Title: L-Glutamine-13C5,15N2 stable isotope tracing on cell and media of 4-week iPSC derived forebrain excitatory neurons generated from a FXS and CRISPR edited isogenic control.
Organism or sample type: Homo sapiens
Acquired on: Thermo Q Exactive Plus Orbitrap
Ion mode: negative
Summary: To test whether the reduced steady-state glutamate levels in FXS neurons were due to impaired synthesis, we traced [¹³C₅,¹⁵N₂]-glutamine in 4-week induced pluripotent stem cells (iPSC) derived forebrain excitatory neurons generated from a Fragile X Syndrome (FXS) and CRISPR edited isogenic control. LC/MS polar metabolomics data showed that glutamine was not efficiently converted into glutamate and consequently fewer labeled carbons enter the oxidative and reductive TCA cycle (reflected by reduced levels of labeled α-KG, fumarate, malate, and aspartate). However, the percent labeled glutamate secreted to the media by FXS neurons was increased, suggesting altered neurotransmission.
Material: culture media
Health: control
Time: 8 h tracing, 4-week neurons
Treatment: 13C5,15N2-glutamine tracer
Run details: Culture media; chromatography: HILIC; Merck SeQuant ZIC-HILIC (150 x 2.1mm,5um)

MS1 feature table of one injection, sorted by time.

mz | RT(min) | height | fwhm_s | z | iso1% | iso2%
129.018 | 12.95 | 8.2e4 | 46 | - | - | -
131.070 | 12.95 | 8.1e4 | 80 | - | - | -
121.028 | 12.97 | 4.7e5 | 86 | - | - | -
117.020 | 12.97 | 2.0e5 | 6 | - | - | -
239.140 | 12.97 | 9.7e4 | 84 | - | - | -
84.027 | 12.99 | 8.7e4 | 13 | - | - | -
136.098 | 13.02 | 8.4e4 | 17 | - | - | -
192.023 | 13.02 | 7.7e4 | 23 | - | - | -
154.946 | 13.04 | 5.0e5 | 100 | - | - | -
179.124 | 13.04 | 4.4e5 | 22 | - | - | -
195.086 | 13.04 | 3.1e5 | 22 | - | - | -
169.097 | 13.04 | 2.0e5 | 151 | - | - | -
131.082 | 13.07 | 5.2e5 | 22 | - | - | -
133.013 | 13.07 | 2.2e5 | 81 | - | - | -
232.925 | 13.07 | 2.1e5 | 96 | - | - | -
235.079 | 13.07 | 1.3e5 | 21 | - | - | -
178.059 | 13.07 | 9.2e4 | 15 | - | - | -
174.946 | 13.09 | 1.3e5 | 83 | - | - | -
130.050 | 13.09 | 1.2e5 | 83 | - | - | -
174.954 | 13.09 | 1.2e5 | 81 | - | - | -
293.064 | 13.11 | 1.4e5 | 21 | - | - | -
136.051 | 13.14 | 4.7e5 | 15 | - | - | -
173.957 | 13.14 | 1.9e5 | 83 | - | - | -
116.927 | 13.16 | 7.6e5 | 65 | - | - | -
74.992 | 13.16 | 1.9e5 | 23 | - | - | -
96.976 | 13.16 | 1.9e5 | 286 | - | - | -
194.905 | 13.19 | 7.3e5 | 57 | - | - | -
195.905 | 13.19 | 1.2e5 | 60 | - | - | -
117.928 | 13.19 | 1.1e5 | 49 | - | - | -
136.949 | 13.36 | 9.6e4 | 83 | - | - | -
112.936 | 13.38 | 2.0e5 | 12 | - | - | -
185.154 | 13.41 | 1.5e5 | 84 | - | - | -
215.009 | 13.43 | 8.6e4 | 80 | - | - | -
114.018 | 13.50 | 1.3e5 | 6 | - | - | -
185.118 | 13.50 | 9.5e4 | 81 | - | - | -
146.024 | 13.62 | 1.1e5 | 83 | - | - | -
176.941 | 13.70 | 1.1e5 | 83 | - | - | -
136.051 | 13.72 | 4.9e5 | 25 | - | - | -
114.018 | 13.75 | 1.4e5 | 20 | - | - | -
212.075 | 13.77 | 1.2e5 | 81 | - | - | -
